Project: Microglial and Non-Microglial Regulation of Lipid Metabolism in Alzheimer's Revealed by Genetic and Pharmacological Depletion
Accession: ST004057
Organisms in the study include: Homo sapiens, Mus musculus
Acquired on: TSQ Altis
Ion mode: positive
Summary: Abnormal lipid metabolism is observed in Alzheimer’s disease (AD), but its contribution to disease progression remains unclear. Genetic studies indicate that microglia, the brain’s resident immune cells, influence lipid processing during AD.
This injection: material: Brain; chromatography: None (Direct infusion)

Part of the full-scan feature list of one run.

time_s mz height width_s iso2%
343 676.6 2.2e5 48 -
343 824.0 2.0e5 19 -
343 826.0 1.7e5 12 -
343 721.0 1.7e5 10 -
343 871.9 1.6e5 7 -
343 974.3 1.5e5 20 -
343 659.2 2.7e5 24 -
343 777.9 2.7e5 8 -
343 620.0 2.5e5 20 -
343 940.8 2.5e5 3 -
343 729.3 2.3e5 20 -
343 876.3 2.2e5 9 -
343 690.4 2.0e5 24 -
343 972.7 1.3e5 19 -
344 710.2 3.1e5 17 -
344 836.0 2.0e5 5 -
344 856.4 2.0e5 18 -
344 891.1 1.9e5 10 -
344 643.7 1.9e5 5 -
344 988.8 1.6e5 6 -
344 943.0 1.5e5 12 -
345 801.8 2.4e5 6 -
345 646.5 2.2e5 5 -
345 704.8 1.7e5 6 -
345 998.9 1.3e5 6 -
345 993.9 1.3e5 3 -
345 955.1 1.2e5 8 -
346 730.8 2.6e5 18 -
346 604.6 2.6e5 10 -
346 952.5 2.3e5 22 -
346 890.4 2.1e5 20 -
346 688.9 2.0e5 6 -
346 920.0 1.6e5 9 -
346 985.1 1.4e5 15 -
346 964.3 1.3e5 13 -
346 988.2 1.1e5 3 -
347 891.5 3.4e5 10 -
347 635.0 3.0e5 10 -
347 662.0 2.9e5 21 -
347 830.8 2.9e5 9 -
347 703.6 2.2e5 8 -
347 700.6 3.1e5 4 -
347 644.2 2.7e5 75 -
347 968.5 2.3e5 9 -
347 879.4 2.2e5 22 -
347 763.7 2.2e5 12 -
347 749.6 2.1e5 8 -
347 876.5 2.1e5 31 -
347 663.8 2.1e5 9 -
347 844.3 2.0e5 6 -
347 881.7 1.8e5 6 -
347 870.9 1.6e5 10 -
347 959.5 1.6e5 23 -
347 973.2 1.5e5 23 -
347 939.9 1.3e5 11 -
348 629.3 3.1e5 41 -
348 620.3 2.5e5 63 -
348 933.5 2.2e5 41 -
348 905.6 2.0e5 24 -
348 716.3 1.9e5 12 -
348 874.1 1.7e5 31 -
348 926.0 1.3e5 11 -
349 822.7 2.8e5 10 -
349 706.2 2.8e5 17 -
349 671.7 2.0e5 8 -
349 967.2 1.8e5 10 -
349 898.2 1.6e5 6 -
349 868.9 1.4e5 3 -
349 612.6 1.2e5 6 -
350 708.1 2.1e5 7 -
350 761.9 2.0e5 8 -
350 949.5 1.9e5 48 -
350 858.1 1.9e5 5 -
350 913.1 1.7e5 19 -
350 843.0 1.5e5 6 -
351 628.0 2.5e5 13 -
351 655.9 2.4e5 6 -
351 660.0 2.2e5 8 -
351 660.8 1.9e5 10 -
351 749.2 1.8e5 5 -
351 647.8 1.7e5 11 -
351 964.7 1.7e5 14 -
351 963.6 1.4e5 18 -
351 962.1 1.4e5 12 -
351 979.7 1.4e5 11 -
352 807.7 2.3e5 8 -
352 677.5 2.3e5 44 -
352 974.7 2.2e5 20 -
352 642.9 2.1e5 5 -
352 971.4 1.6e5 15 -
352 998.5 1.5e5 7 -
352 747.8 2.2e5 12 -
352 843.6 1.9e5 31 -
353 861.5 3.0e5 14 -
353 854.1 2.6e5 6 -
353 958.7 2.4e5 22 -
353 926.6 2.2e5 5 -
353 686.7 2.2e5 9 -
353 979.4 1.6e5 19 -
353 935.7 1.6e5 15 -
